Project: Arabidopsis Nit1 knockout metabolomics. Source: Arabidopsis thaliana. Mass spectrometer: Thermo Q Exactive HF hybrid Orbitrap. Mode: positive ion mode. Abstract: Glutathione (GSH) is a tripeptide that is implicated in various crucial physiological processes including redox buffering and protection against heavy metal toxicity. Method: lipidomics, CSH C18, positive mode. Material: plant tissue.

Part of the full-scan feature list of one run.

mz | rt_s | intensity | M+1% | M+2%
1025.983 | 733 | 5.4e5 | - | -
1065.012 | 733 | 8.0e5 | 94 | -
1038.997 | 734 | 3.7e6 | 80 | 32
613.572 | 734 | 1.9e6 | 47 | 11
225.210 | 734 | 1.4e6 | - | -
213.191 | 734 | 1.2e6 | - | -
1003.920 | 734 | 7.1e5 | 66 | -
131.163 | 734 | 3.6e6 | - | -
381.284 | 734 | 5.4e5 | - | -
1079.028 | 735 | 1.8e6 | 89 | 40
988.980 | 736 | 1.0e6 | 74 | -
689.588 | 736 | 7.5e5 | 56 | -
397.384 | 736 | 6.5e5 | 32 | -
850.619 | 736 | 1.2e6 | 62 | 21
132.138 | 736 | 9.0e5 | - | -
1026.996 | 737 | 1.7e6 | 91 | 57
211.194 | 738 | 1.7e6 | - | -
1107.059 | 738 | 9.6e5 | 87 | -
627.573 | 738 | 8.2e5 | 53 | -
130.162 | 738 | 6.1e5 | - | -
150.027 | 738 | 5.3e6 | - | -
367.337 | 739 | 1.2e6 | 27 | -
1055.027 | 740 | 8.9e5 | 80 | 43
681.635 | 740 | 1.7e6 | 50 | 17
543.494 | 740 | 6.6e5 | 38 | -
698.662 | 740 | 5.4e5 | 64 | -
1135.090 | 740 | 1.5e6 | 89 | 35
214.102 | 740 | 1.4e6 | - | -
131.163 | 741 | 4.2e6 | - | -
160.023 | 741 | 8.1e5 | - | -
214.078 | 741 | 1.8e6 | - | -
1027.980 | 742 | 4.1e6 | 78 | 27
1049.962 | 742 | 3.4e6 | 71 | 29
659.635 | 742 | 2.8e6 | 50 | 9
1116.087 | 742 | 1.3e6 | 52 | -
1115.084 | 742 | 1.1e6 | - | -
1123.090 | 743 | 3.9e6 | 83 | 29
1163.121 | 743 | 2.2e6 | 89 | 42
1033.043 | 743 | 1.0e6 | 91 | 25
1177.138 | 744 | 7.0e5 | 78 | 39
1137.105 | 744 | 5.9e5 | 73 | -
1151.121 | 745 | 2.0e6 | 93 | 37
478.390 | 745 | 4.9e6 | - | -
209.081 | 745 | 3.6e6 | - | -
191.071 | 745 | 2.7e6 | 14 | -
159.011 | 745 | 1.7e6 | - | -
1191.152 | 745 | 1.7e6 | 83 | 31
167.034 | 745 | 1.3e6 | 6 | -
492.405 | 745 | 1.2e6 | - | -
1061.073 | 745 | 7.5e5 | - | -
279.174 | 746 | 8.6e5 | - | -
961.838 | 746 | 7.6e5 | 71 | 13
217.089 | 747 | 1.3e6 | - | -
131.163 | 748 | 4.4e6 | - | -
214.102 | 748 | 1.7e6 | - | -
210.085 | 748 | 6.0e5 | - | -
151.028 | 748 | 5.6e5 | - | -
352.249 | 749 | 1.2e6 | - | -
338.233 | 750 | 7.1e5 | 29 | -
130.162 | 750 | 8.0e5 | - | -
338.342 | 752 | 7.7e5 | - | -
265.144 | 752 | 5.9e5 | - | -
131.163 | 752 | 4.9e6 | - | -
380.280 | 753 | 2.3e6 | - | -
479.393 | 753 | 1.7e6 | - | -
121.029 | 753 | 6.7e5 | - | -
532.440 | 753 | 6.2e5 | 41 | -
219.048 | 753 | 9.0e5 | - | -
163.133 | 754 | 1.9e6 | - | -
214.080 | 754 | 1.7e6 | - | -
214.106 | 756 | 7.0e5 | - | -
236.072 | 757 | 3.1e6 | 9 | -
206.090 | 757 | 2.7e6 | - | -
279.178 | 757 | 9.2e5 | - | -
216.095 | 758 | 1.2e6 | - | -
159.031 | 758 | 9.5e5 | - | -
132.139 | 759 | 9.8e5 | 8 | -
413.267 | 760 | 3.8e6 | 27 | 5
144.175 | 760 | 1.2e6 | 8 | -
323.197 | 760 | 1.4e6 | - | -
131.163 | 761 | 4.9e6 | 5 | -
216.923 | 762 | 2.8e6 | - | -
156.113 | 762 | 1.9e6 | - | -
129.102 | 762 | 8.9e5 | - | -
218.920 | 762 | 8.2e5 | - | -
410.857 | 762 | 5.8e5 | - | -
247.167 | 762 | 2.6e6 | 15 | -
362.927 | 762 | 2.6e6 | - | -
317.115 | 762 | 2.3e6 | 17 | 6
430.915 | 762 | 2.2e6 | - | -
420.886 | 762 | 1.4e6 | - | -
498.902 | 762 | 1.3e6 | - | -
352.898 | 762 | 1.2e6 | - | -
294.940 | 762 | 1.2e6 | - | -
158.964 | 762 | 1.1e6 | - | -
566.890 | 762 | 9.8e5 | - | -
488.873 | 762 | 8.7e5 | - | -
556.861 | 762 | 7.1e5 | - | -
429.241 | 762 | 6.7e5 | - | -
178.095 | 762 | 5.5e5 | - | -
242.121 | 762 | 2.2e6 | 10 | -
187.058 | 762 | 1.7e6 | 16 | -
258.098 | 762 | 1.7e6 | - | -
252.046 | 762 | 7.4e5 | - | -
300.145 | 763 | 2.9e6 | - | -
284.994 | 763 | 1.3e6 | - | -
200.074 | 763 | 1.1e6 | - | -
324.218 | 763 | 3.3e6 | 20 | -
198.957 | 763 | 1.2e6 | - | -
146.166 | 763 | 6.0e5 | - | -
128.954 | 764 | 2.3e6 | - | -
264.929 | 764 | 6.2e5 | - | -
226.952 | 765 | 4.6e6 | - | -
362.927 | 765 | 1.2e6 | 5 | -
430.915 | 765 | 9.0e5 | - | -
420.886 | 765 | 5.4e5 | - | -
352.898 | 766 | 6.9e5 | - | -
164.921 | 768 | 1.2e6 | - | -
163.133 | 774 | 1.5e6 | - | -
